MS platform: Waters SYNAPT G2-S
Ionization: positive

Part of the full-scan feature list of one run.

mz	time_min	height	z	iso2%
789.629	14.16	3.6e2	-	-
200.140	14.16	3.4e2	-	-
568.492	14.16	3.2e2	-	-
801.600	14.16	3.1e2	-	-
706.519	14.16	3.0e2	-	-
778.631	14.16	3.0e2	-	-
215.124	14.16	2.7e2	-	-
679.463	14.16	2.6e2	-	-
642.612	14.16	2.5e2	-	-
245.147	14.16	2.5e2	-	-
672.542	14.18	4.4e2	1	-
160.079	14.18	3.7e2	-	-
678.491	14.18	3.2e2	-	-
332.331	14.18	2.9e2	-	-
948.419	14.18	5.6e2	-	-
664.478	14.18	4.6e2	-	-
777.258	14.18	4.0e2	-	-
526.404	14.18	3.4e2	-	-
243.131	14.18	3.2e2	-	-
620.523	14.18	3.0e2	-	-
399.329	14.18	3.0e2	-	-
341.018	14.18	2.9e2	-	-
699.610	14.18	2.6e2	-	-
603.542	14.18	2.5e2	-	-
203.099	14.19	3.9e2	-	-
762.599	14.19	3.7e2	-	-
752.582	14.19	3.3e2	-	-
720.544	14.20	4.3e2	-	-
880.789	14.20	4.0e2	-	-
233.069	14.20	3.9e2	-	-
167.086	14.20	3.7e2	-	-
577.426	14.20	3.7e2	-	-
717.529	14.20	3.5e2	-	-
121.056	14.20	3.5e2	-	-
350.253	14.20	2.7e2	-	-
125.084	14.20	2.6e2	-	-
884.697	14.20	2.4e2	-	-
425.365	14.20	3.7e2	-	-
179.087	14.20	3.0e2	-	-
628.514	14.22	5.1e2	1	-
